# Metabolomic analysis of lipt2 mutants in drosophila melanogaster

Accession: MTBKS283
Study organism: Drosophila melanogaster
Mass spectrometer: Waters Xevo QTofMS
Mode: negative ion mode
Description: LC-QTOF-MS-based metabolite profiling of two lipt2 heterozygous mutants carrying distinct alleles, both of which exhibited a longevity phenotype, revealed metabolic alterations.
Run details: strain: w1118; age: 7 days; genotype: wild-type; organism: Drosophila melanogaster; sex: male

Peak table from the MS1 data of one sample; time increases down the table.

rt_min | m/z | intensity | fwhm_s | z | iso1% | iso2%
0.70 | 180.065 | 1.7e2 | 5 | - | - | -
0.71 | 217.003 | 8.2e1 | 20 | - | - | -
0.71 | 126.998 | 4.1e1 | 10 | - | - | -
0.72 | 202.984 | 2.8e1 | 6 | - | - | -
0.77 | 202.990 | 3.0e1 | 7 | - | - | -
0.79 | 275.053 | 3.7e1 | 4 | - | - | -
0.79 | 78.958 | 2.7e1 | 6 | - | - | -
0.79 | 291.028 | 2.3e1 | 4 | - | - | -
0.80 | 253.070 | 6.0e2 | 5 | 1 | 8 | -
0.80 | 507.148 | 1.2e2 | 4 | - | - | -
0.80 | 761.227 | 1.7e1 | 5 | - | - | -
0.81 | 130.086 | 1.5e2 | 8 | 1 | 10 | -
0.84 | 422.109 | 1.9e1 | 4 | - | - | -
0.85 | 400.125 | 5.4e1 | 4 | - | - | -
0.86 | 146.044 | 1.7e3 | 5 | 1 | 7 | -
0.86 | 128.034 | 1.9e2 | 5 | 1 | 8 | -
0.86 | 118.920 | 1.9e1 | 8 | - | - | -
0.87 | 102.055 | 7.3e1 | 5 | 1 | 7 | -
0.87 | 88.039 | 4.4e1 | 7 | - | - | -
0.87 | 315.081 | 4.1e1 | 5 | - | - | -
0.87 | 317.041 | 1.8e1 | 6 | - | - | -
0.88 | 132.029 | 6.8e2 | 6 | 1 | 6 | -
0.88 | 333.058 | 4.6e1 | 6 | - | - | -
0.89 | 115.001 | 2.5e1 | 8 | - | - | -
0.92 | 168.028 | 1.9e1 | 6 | - | - | -
0.93 | 258.038 | 2.2e1 | 5 | - | - | -
0.95 | 202.992 | 1.9e1 | 3 | - | - | -
0.96 | 217.001 | 5.9e1 | 5 | - | - | -
1.01 | 149.045 | 3.5e1 | 4 | - | - | -
1.02 | 195.048 | 4.7e3 | 6 | - | - | -
1.02 | 391.110 | 3.4e2 | 3 | - | - | -
1.02 | 177.039 | 4.1e1 | 5 | - | - | -
1.02 | 159.028 | 1.8e1 | 3 | - | - | -
1.03 | 195.296 | 4.9e2 | 3 | - | - | -
1.03 | 196.056 | 4.0e2 | 6 | - | - | -
1.03 | 293.027 | 2.5e2 | 3 | - | - | -
1.03 | 176.936 | 1.7e2 | 3 | - | - | -
1.03 | 292.925 | 8.3e1 | 3 | - | - | -
1.06 | 96.968 | 8.4e2 | 6 | - | - | -
1.06 | 193.034 | 2.6e2 | 6 | 1 | 8 | -
1.06 | 78.959 | 8.9e1 | 8 | - | - | -
1.06 | 129.019 | 7.4e1 | 15 | - | - | -
1.06 | 399.105 | 1.8e1 | 4 | - | - | -
1.07 | 134.943 | 5.3e1 | 5 | - | - | -
1.08 | 72.944 | 4.6e1 | 11 | - | - | -
1.08 | 191.019 | 3.5e1 | 4 | - | - | -
1.12 | 197.056 | 4.8e1 | 5 | - | - | -
1.14 | 357.000 | 2.3e1 | 4 | - | - | -
1.15 | 259.022 | 1.8e2 | 11 | - | - | -
1.15 | 387.076 | 3.3e1 | 6 | - | - | -
1.16 | 173.008 | 1.5e2 | 8 | - | - | -
1.16 | 135.029 | 2.5e1 | 12 | - | - | -
1.16 | 175.024 | 1.9e1 | 6 | - | - | -
1.17 | 191.019 | 8.0e1 | 6 | - | - | -
1.17 | 112.987 | 5.0e1 | 8 | - | - | -
1.17 | 228.002 | 5.0e1 | 6 | - | - | -
1.17 | 111.007 | 3.8e1 | 4 | - | - | -
1.19 | 226.996 | 6.9e2 | 8 | - | - | -
1.19 | 228.994 | 2.5e2 | 8 | - | - | -
1.19 | 99.008 | 1.1e2 | 8 | - | - | -
1.21 | 208.986 | 6.9e1 | 9 | - | - | -
1.21 | 200.097 | 2.6e1 | 4 | - | - | -
1.24 | 445.058 | 4.4e1 | 6 | - | - | -
1.28 | 80.917 | 5.6e1 | 4 | - | - | -
1.28 | 78.919 | 5.0e1 | 4 | - | - | -
1.28 | 286.058 | 2.0e1 | 6 | - | - | -
1.29 | 289.995 | 6.6e1 | 3 | - | - | -
1.29 | 291.993 | 3.3e1 | 3 | - | - | -
1.30 | 171.005 | 5.8e2 | 6 | 1 | 4 | -
1.30 | 193.034 | 4.0e2 | 4 | 1 | 8 | -
1.30 | 103.003 | 8.5e1 | 6 | - | - | -
1.31 | 78.959 | 3.3e1 | 7 | - | - | -
1.31 | 119.033 | 2.5e1 | 15 | - | - | -
1.35 | 152.993 | 2.0e1 | 6 | - | - | -
1.37 | 127.000 | 4.1e1 | 18 | - | - | -
1.41 | 89.024 | 1.3e2 | 4 | - | - | -
1.43 | 241.010 | 3.9e1 | 4 | - | - | -
1.43 | 112.987 | 1.6e1 | 8 | - | - | -
1.44 | 184.000 | 1.9e1 | 7 | - | - | -
1.47 | 156.990 | 4.6e1 | 32 | - | - | -
1.47 | 179.058 | 2.2e1 | 5 | - | - | -
1.50 | 217.004 | 7.3e1 | 30 | - | - | -
1.52 | 259.023 | 2.7e1 | 5 | - | - | -
1.57 | 174.099 | 5.7e2 | 5 | - | - | -
1.57 | 118.919 | 6.7e1 | 7 | - | - | -
1.58 | 164.073 | 9.0e1 | 5 | - | - | -
1.58 | 96.969 | 4.3e1 | 8 | - | - | -
1.59 | 168.990 | 2.4e1 | 6 | - | - | -
1.65 | 142.979 | 1.6e1 | 8 | - | - | -
1.68 | 119.036 | 2.6e1 | 22 | - | - | -
1.72 | 112.986 | 2.3e1 | 11 | - | - | -
1.79 | 128.035 | 5.1e1 | 4 | - | - | -
1.79 | 118.921 | 2.0e1 | 13 | - | - | -
1.82 | 217.006 | 7.6e1 | 6 | - | - | -
1.92 | 202.988 | 3.8e1 | 27 | - | - | -
1.96 | 119.036 | 2.1e1 | 7 | - | - | -
2.05 | 142.975 | 1.7e1 | 10 | - | - | -
2.06 | 112.985 | 2.8e1 | 32 | - | - | -
2.17 | 127.001 | 5.6e1 | 52 | - | - | -
2.18 | 119.034 | 2.3e1 | 16 | - | - | -
2.21 | 156.989 | 4.8e1 | 55 | - | - | -
2.24 | 202.989 | 2.8e1 | 22 | - | - | -
2.27 | 217.003 | 8.5e1 | 33 | - | - | -
2.27 | 118.917 | 2.8e1 | 11 | - | - | -
2.29 | 142.976 | 1.6e1 | 5 | - | - | -
2.35 | 87.008 | 6.2e1 | 6 | 1 | 7 | -
2.36 | 119.032 | 2.0e1 | 5 | - | - | -
2.40 | 306.076 | 2.1e2 | 8 | 1 | 12 | -
2.40 | 344.034 | 1.8e1 | 4 | - | - | -
2.61 | 156.991 | 4.8e1 | 9 | - | - | -
2.63 | 112.983 | 1.7e1 | 8 | - | - | -
2.70 | 112.988 | 2.0e1 | 4 | - | - | -
2.78 | 147.065 | 4.8e2 | 6 | - | - | -
2.86 | 112.983 | 2.0e1 | 13 | - | - | -
2.88 | 127.002 | 4.7e1 | 6 | - | - | -
2.88 | 203.081 | 1.8e1 | 6 | - | - | -
2.96 | 142.975 | 1.8e1 | 19 | - | - | -
3.03 | 421.073 | 2.2e1 | 7 | - | - | -
3.19 | 202.986 | 3.8e1 | 28 | - | - | -
3.22 | 142.975 | 1.7e1 | 8 | - | - | -
3.32 | 156.989 | 5.6e1 | 53 | - | - | -
3.33 | 202.990 | 3.0e1 | 6 | - | - | -
3.33 | 240.970 | 1.6e1 | 9 | - | - | -
3.40 | 119.031 | 2.9e1 | 10 | - | - | -
3.42 | 117.018 | 5.0e2 | 5 | 1 | 7 | -
3.43 | 73.029 | 5.7e1 | 6 | - | - | -
3.43 | 99.008 | 2.2e1 | 3 | - | - | -
3.60 | 112.984 | 2.4e1 | 17 | - | - | -
3.64 | 347.041 | 2.3e1 | 6 | - | - | -
3.73 | 202.989 | 3.7e1 | 21 | - | - | -
3.75 | 194.079 | 4.0e1 | 5 | - | - | -
3.77 | 192.065 | 2.3e2 | 4 | 1 | 13 | -
3.84 | 156.988 | 5.2e1 | 9 | - | - | -
3.86 | 119.034 | 4.7e1 | 29 | - | - | -
3.99 | 112.984 | 2.3e1 | 7 | - | - | -
4.03 | 217.003 | 1.1e2 | 103 | - | - | -
4.08 | 133.013 | 8.1e2 | 6 | 1 | 6 | -
4.08 | 115.003 | 1.2e2 | 6 | - | - | -
4.09 | 662.102 | 5.0e2 | 4 | 1 | 27 | 6
4.09 | 540.056 | 1.3e2 | 4 | 1 | 25 | -
4.15 | 356.137 | 3.7e1 | 4 | - | - | -
4.26 | 127.000 | 7.3e1 | 22 | - | - | -
4.26 | 147.029 | 2.5e1 | 5 | - | - | -
4.37 | 142.974 | 1.7e1 | 10 | - | - | -
4.38 | 202.989 | 3.1e1 | 7 | - | - | -
4.41 | 127.002 | 6.0e1 | 5 | - | - | -
4.49 | 68.995 | 8.3e1 | 5 | - | - | -
4.49 | 202.987 | 3.7e1 | 13 | - | - | -
4.50 | 112.984 | 3.3e2 | 6 | - | - | -
4.50 | 127.000 | 7.6e1 | 27 | - | - | -
4.50 | 226.978 | 3.7e1 | 4 | - | - | -
4.51 | 119.034 | 3.5e1 | 47 | - | - | -
4.70 | 174.039 | 1.9e3 | 4 | 1 | 9 | 2
4.70 | 114.019 | 7.6e1 | 5 | - | - | -
4.70 | 174.278 | 4.6e1 | 4 | - | - | -
4.70 | 130.050 | 4.5e1 | 5 | 1 | 11 | -
4.70 | 88.039 | 2.3e1 | 3 | - | - | -
4.70 | 115.005 | 1.8e1 | 7 | - | - | -
4.70 | 272.011 | 1.7e1 | 3 | - | - | -
4.83 | 202.990 | 3.3e1 | 14 | - | - | -
4.86 | 142.973 | 2.1e1 | 29 | - | - | -
4.89 | 190.052 | 1.1e2 | 3 | - | - | -
4.90 | 145.014 | 2.3e2 | 4 | 1 | 4 | -
4.90 | 101.024 | 9.4e1 | 4 | - | - | -
4.90 | 172.834 | 1.8e1 | 4 | - | - | -
4.91 | 115.003 | 2.0e2 | 4 | - | - | -
4.91 | 188.056 | 1.3e2 | 4 | - | - | -
4.91 | 117.018 | 3.9e1 | 6 | - | - | -
4.91 | 71.013 | 2.6e1 | 5 | - | - | -
4.92 | 170.833 | 2.2e1 | 6 | - | - | -
4.94 | 202.986 | 3.4e1 | 8 | - | - | -
4.99 | 218.104 | 1.6e2 | 4 | - | - | -
5.08 | 202.989 | 3.7e1 | 13 | - | - | -
5.11 | 172.831 | 1.7e1 | 5 | - | - | -
5.12 | 96.960 | 1.4e2 | 5 | - | - | -
5.13 | 202.983 | 3.1e1 | 6 | - | - | -
5.14 | 184.983 | 3.2e1 | 12 | - | - | -
5.19 | 156.990 | 6.2e1 | 136 | - | - | -
5.22 | 142.975 | 2.3e1 | 6 | - | - | -
5.28 | 240.967 | 1.6e1 | 8 | - | - | -
5.32 | 611.147 | 2.3e2 | 6 | - | - | -
5.33 | 649.107 | 2.1e1 | 5 | - | - | -
5.34 | 142.974 | 2.0e1 | 8 | - | - | -
5.35 | 613.137 | 3.0e1 | 6 | - | - | -
5.36 | 135.030 | 3.1e1 | 5 | - | - | -
5.39 | 191.017 | 1.6e1 | 8 | - | - | -
5.40 | 338.986 | 8.8e1 | 6 | - | - | -
5.45 | 688.053 | 1.1e2 | 4 | - | - | -
5.45 | 343.518 | 3.3e1 | 4 | - | - | -
5.45 | 191.022 | 1.7e1 | 8 | - | - | -
5.49 | 191.016 | 2.3e1 | 4 | - | - | -
5.53 | 96.964 | 1.6e1 | 10 | - | - | -
5.63 | 142.972 | 1.9e1 | 10 | - | - | -
5.70 | 191.019 | 9.4e2 | 5 | 1 | 8 | -
5.70 | 565.046 | 2.8e2 | 5 | - | - | -
5.70 | 111.008 | 1.4e2 | 6 | 1 | 6 | -
5.70 | 173.008 | 4.6e1 | 6 | - | - | -
5.70 | 587.030 | 2.2e1 | 6 | - | - | -
5.74 | 303.951 | 1.7e1 | 6 | - | - | -
5.75 | 166.974 | 3.6e1 | 4 | - | - | -
5.75 | 78.960 | 2.7e1 | 4 | - | - | -
5.75 | 169.047 | 1.6e1 | 10 | - | - | -
5.82 | 606.079 | 2.8e2 | 3 | 1 | 19 | -
6.04 | 156.990 | 7.1e1 | 41 | - | - | -
6.05 | 240.967 | 2.0e1 | 17 | - | - | -
6.08 | 119.034 | 3.3e1 | 45 | - | - | -
6.13 | 142.975 | 2.4e1 | 46 | - | - | -
6.23 | 142.019 | 1.9e1 | 13 | - | - | -
6.29 | 742.071 | 2.3e1 | 4 | - | - | -
6.41 | 119.033 | 3.4e1 | 8 | - | - | -
6.52 | 202.988 | 5.2e1 | 104 | - | - | -
6.53 | 119.036 | 3.5e1 | 14 | - | - | -
6.55 | 142.979 | 2.4e1 | 8 | - | - | -
6.57 | 154.087 | 1.6e1 | 7 | - | - | -
6.66 | 240.970 | 1.9e1 | 5 | - | - | -
6.72 | 119.035 | 3.8e1 | 34 | - | - | -
6.83 | 426.025 | 4.5e1 | 6 | - | - | -
6.92 | 142.019 | 2.0e1 | 4 | - | - | -
6.97 | 156.991 | 8.1e1 | 35 | - | - | -
7.00 | 154.085 | 2.2e1 | 22 | - | - | -
7.04 | 142.971 | 2.2e1 | 12 | - | - | -
7.06 | 240.968 | 1.7e1 | 20 | - | - | -
7.08 | 158.990 | 1.8e1 | 4 | - | - | -
7.10 | 129.092 | 2.0e1 | 10 | - | - | -
7.20 | 142.976 | 2.8e1 | 15 | - | - | -
7.49 | 142.977 | 2.1e1 | 13 | - | - | -
7.52 | 240.967 | 1.6e1 | 7 | - | - | -
7.56 | 155.071 | 4.6e1 | 17 | - | - | -
7.56 | 112.985 | 4.1e1 | 141 | - | - | -
7.58 | 464.101 | 4.1e1 | 6 | - | - | -
7.58 | 202.985 | 3.9e1 | 8 | - | - | -
7.65 | 142.974 | 2.6e1 | 32 | - | - | -
7.70 | 202.989 | 3.9e1 | 6 | - | - | -
7.70 | 142.023 | 2.0e1 | 10 | - | - | -
7.71 | 142.019 | 1.9e1 | 7 | - | - | -
7.74 | 119.035 | 4.5e1 | 113 | - | - | -
7.76 | 217.003 | 1.2e2 | 263 | - | - | -
7.77 | 244.158 | 2.7e1 | 6 | - | - | -
7.79 | 217.001 | 1.2e2 | 7 | - | - | -
7.83 | 155.072 | 5.5e1 | 20 | - | - | -
7.83 | 202.985 | 4.4e1 | 19 | - | - | -
7.85 | 111.080 | 2.4e1 | 21 | - | - | -
7.88 | 142.975 | 2.6e1 | 41 | 1 | 12 | -
7.99 | 228.128 | 1.8e1 | 6 | - | - | -
8.00 | 244.157 | 2.3e1 | 6 | - | - | -
8.08 | 202.988 | 4.4e1 | 29 | - | - | -
8.14 | 142.021 | 1.7e1 | 4 | - | - | -
8.15 | 157.087 | 6.9e1 | 8 | - | - | -
8.18 | 157.085 | 8.8e1 | 17 | - | - | -
8.19 | 264.951 | 2.3e1 | 7 | - | - | -
8.34 | 170.084 | 1.6e1 | 13 | - | - | -
8.36 | 142.020 | 1.8e1 | 13 | - | - | -
8.37 | 482.961 | 4.1e1 | 10 | 1 | 15 | -
8.47 | 112.985 | 3.7e1 | 34 | - | - | -
8.48 | 521.988 | 7.8e1 | 6 | - | - | -
8.49 | 521.978 | 8.7e1 | 4 | - | - | -
8.58 | 156.990 | 7.7e1 | 108 | - | - | -
8.62 | 202.989 | 4.0e1 | 31 | - | - | -
8.63 | 142.975 | 2.4e1 | 8 | - | - | -
8.67 | 127.001 | 9.6e1 | 184 | - | - | -
8.76 | 141.016 | 2.7e2 | 285 | - | - | -
8.76 | 217.005 | 1.3e2 | 7 | - | - | -
8.81 | 142.975 | 1.9e1 | 5 | - | - | -
8.85 | 603.959 | 5.5e1 | 6 | - | - | -
8.86 | 349.188 | 1.6e1 | 6 | - | - | -
8.88 | 426.023 | 1.1e2 | 8 | - | - | -
8.89 | 505.989 | 3.8e3 | 8 | 1 | 15 | 5
8.89 | 506.386 | 1.7e2 | 5 | - | - | -
8.89 | 524.958 | 4.1e1 | 8 | - | - | -
8.90 | 543.947 | 8.8e1 | 11 | - | - | -
8.91 | 527.972 | 1.7e2 | 11 | - | - | -
8.92 | 191.019 | 4.5e1 | 8 | - | - | -
8.95 | 603.950 | 4.6e1 | 4 | - | - | -
9.02 | 618.933 | 2.1e1 | 5 | - | - | -
9.04 | 203.132 | 4.4e1 | 4 | - | - | -
9.04 | 744.100 | 2.3e1 | 6 | - | - | -
9.12 | 217.003 | 1.1e2 | 10 | - | - | -
9.12 | 142.019 | 1.9e1 | 6 | - | - | -
9.14 | 202.989 | 3.9e1 | 13 | - | - | -
9.20 | 142.977 | 2.9e1 | 8 | - | - | -
9.30 | 142.973 | 2.7e1 | 22 | - | - | -
9.34 | 202.987 | 5.1e1 | 8 | - | - | -
9.39 | 170.081 | 2.3e1 | 5 | - | - | -
9.48 | 505.983 | 1.7e1 | 6 | - | - | -
9.52 | 202.988 | 4.4e1 | 11 | - | - | -
9.55 | 709.773 | 2.6e1 | 5 | 2 | 115 | -
9.58 | 135.046 | 4.1e1 | 4 | - | - | -
9.67 | 112.985 | 4.3e1 | 55 | - | - | -
9.70 | 218.007 | 1.6e1 | 10 | - | - | -
9.73 | 187.098 | 1.6e1 | 5 | - | - | -
9.76 | 202.986 | 5.0e1 | 22 | - | - | -
9.79 | 209.084 | 5.0e1 | 5 | - | - | -
9.79 | 142.019 | 2.5e1 | 17 | - | - | -
9.93 | 142.975 | 2.8e1 | 27 | - | - | -
9.93 | 142.023 | 1.9e1 | 10 | - | - | -
9.96 | 128.960 | 1.7e1 | 11 | - | - | -
9.97 | 202.987 | 4.6e1 | 15 | - | - | -
10.02 | 142.973 | 2.5e1 | 4 | - | - | -
10.14 | 142.017 | 1.8e1 | 5 | - | - | -
10.23 | 142.971 | 2.8e1 | 8 | - | - | -
10.31 | 217.003 | 1.3e2 | 116 | - | - | -
10.31 | 209.085 | 2.3e1 | 3 | - | - | -
10.33 | 202.988 | 3.9e1 | 10 | - | - | -
10.50 | 202.988 | 4.2e1 | 7 | - | - | -
10.52 | 186.115 | 2.2e1 | 8 | - | - | -
10.56 | 171.099 | 2.5e1 | 6 | - | - | -
10.61 | 142.019 | 2.6e1 | 20 | - | - | -
10.65 | 142.975 | 2.6e1 | 10 | - | - | -
10.67 | 202.987 | 5.0e1 | 21 | - | - | -
10.70 | 766.117 | 4.4e1 | 4 | 1 | 33 | -
10.71 | 535.078 | 3.7e1 | 3 | 1 | 38 | -
10.81 | 142.978 | 2.5e1 | 5 | - | - | -
10.88 | 156.990 | 9.0e1 | 143 | - | - | -
10.89 | 142.019 | 2.0e1 | 7 | - | - | -
10.98 | 202.989 | 3.2e1 | 11 | - | - | -
10.98 | 142.020 | 2.4e1 | 15 | - | - | -
10.99 | 168.988 | 9.0e1 | 8 | - | - | -
11.00 | 212.976 | 7.1e1 | 6 | - | - | -
11.03 | 142.973 | 3.1e1 | 27 | - | - | -
11.09 | 119.034 | 5.2e1 | 160 | - | - | -
11.10 | 156.992 | 8.4e1 | 6 | - | - | -
11.14 | 202.987 | 3.0e1 | 25 | - | - | -
11.16 | 397.302 | 2.4e1 | 4 | - | - | -
11.16 | 341.118 | 1.8e1 | 4 | - | - | -
11.20 | 383.292 | 2.3e1 | 4 | - | - | -
11.20 | 397.308 | 2.0e1 | 9 | - | - | -
11.23 | 808.117 | 2.8e1 | 6 | - | - | -
11.23 | 202.984 | 2.7e1 | 6 | - | - | -
11.24 | 217.003 | 7.7e1 | 55 | - | - | -
11.29 | 887.911 | 3.5e1 | 6 | - | - | -
11.30 | 142.976 | 2.9e1 | 24 | - | - | -
11.32 | 156.990 | 8.8e1 | 77 | 1 | 8 | -
11.36 | 159.101 | 1.7e2 | 4 | - | - | -
11.41 | 142.020 | 1.7e1 | 12 | - | - | -
11.52 | 201.110 | 3.1e1 | 4 | - | - | -
11.71 | 142.975 | 2.9e1 | 16 | - | - | -
11.73 | 217.006 | 5.7e1 | 5 | - | - | -
11.76 | 202.989 | 2.4e1 | 11 | - | - | -
11.84 | 153.054 | 2.3e1 | 4 | - | - | -
11.84 | 822.138 | 1.9e1 | 4 | - | - | -
11.85 | 274.165 | 3.0e1 | 6 | - | - | -
11.85 | 156.102 | 2.9e1 | 6 | - | - | -
11.85 | 341.118 | 2.2e1 | 7 | - | - | -
11.86 | 288.180 | 2.1e1 | 7 | - | - | -
11.94 | 142.020 | 3.5e1 | 20 | - | - | -
11.99 | 142.974 | 3.4e1 | 17 | - | - | -
12.05 | 119.034 | 5.0e1 | 25 | - | - | -
12.14 | 128.956 | 1.9e1 | 7 | - | - | -
12.26 | 391.117 | 4.1e1 | 6 | - | - | -
12.26 | 142.974 | 2.9e1 | 10 | - | - | -
12.27 | 415.161 | 2.0e2 | 4 | - | - | -
12.27 | 401.144 | 1.1e2 | 5 | - | - | -
12.47 | 142.975 | 3.0e1 | 10 | - | - | -
12.50 | 129.091 | 1.9e1 | 7 | - | - | -
12.56 | 156.991 | 9.5e1 | 89 | - | - | -
12.61 | 217.004 | 2.9e1 | 20 | - | - | -
12.64 | 128.961 | 1.9e1 | 6 | - | - | -
12.69 | 226.144 | 1.2e2 | 4 | - | - | -
12.69 | 73.028 | 5.4e1 | 4 | - | - | -
12.69 | 227.151 | 1.8e1 | 5 | - | - | -
12.70 | 274.167 | 1.6e1 | 4 | - | - | -
12.71 | 273.052 | 1.2e2 | 4 | - | - | -
12.71 | 156.101 | 2.6e1 | 4 | - | - | -
12.71 | 288.176 | 1.7e1 | 6 | - | - | -
12.73 | 218.985 | 3.6e1 | 4 | - | - | -
12.80 | 435.105 | 1.4e2 | 4 | - | - | -
12.81 | 436.116 | 2.6e1 | 6 | - | - | -
12.92 | 142.021 | 2.7e1 | 6 | - | - | -
12.96 | 475.214 | 3.0e1 | 5 | - | - | -
12.97 | 383.165 | 3.3e1 | 4 | - | - | -
12.99 | 112.985 | 8.0e1 | 106 | - | - | -
12.99 | 185.118 | 6.7e1 | 4 | - | - | -
13.03 | 209.082 | 2.1e1 | 6 | - | - | -
13.04 | 142.975 | 2.6e1 | 8 | - | - | -
13.06 | 142.020 | 3.2e1 | 83 | - | - | -
13.13 | 142.977 | 2.9e1 | 11 | - | - | -
13.13 | 96.968 | 2.7e1 | 4 | - | - | -
13.15 | 217.009 | 2.0e1 | 9 | - | - | -
13.20 | 182.991 | 1.9e1 | 15 | - | - | -
13.25 | 299.234 | 1.7e1 | 5 | - | - | -
13.29 | 141.092 | 2.5e1 | 4 | - | - | -
13.32 | 143.108 | 7.5e1 | 5 | - | - | -
13.51 | 142.976 | 3.1e1 | 16 | - | - | -
13.52 | 182.992 | 2.2e1 | 16 | - | - | -
13.65 | 119.035 | 6.2e1 | 104 | - | - | -
13.67 | 142.980 | 3.4e1 | 5 | - | - | -
13.72 | 187.134 | 1.3e3 | 4 | - | - | -
13.72 | 143.108 | 5.5e1 | 4 | - | - | -
13.72 | 255.124 | 3.5e1 | 3 | - | - | -
13.72 | 142.974 | 2.7e1 | 20 | - | - | -
13.81 | 193.087 | 2.0e3 | 4 | 1 | 13 | -
13.83 | 128.956 | 1.6e1 | 4 | - | - | -
13.89 | 239.062 | 1.8e2 | 4 | - | - | -
13.89 | 142.022 | 3.0e1 | 25 | - | - | -
13.94 | 383.292 | 3.7e2 | 5 | 1 | 24 | -
13.94 | 397.308 | 3.4e2 | 5 | 1 | 26 | -
13.95 | 329.237 | 5.4e1 | 6 | - | - | -
13.96 | 373.262 | 2.9e2 | 7 | 1 | 33 | 42
13.96 | 128.963 | 2.0e1 | 6 | - | - | -
13.97 | 301.192 | 2.1e1 | 5 | - | - | -
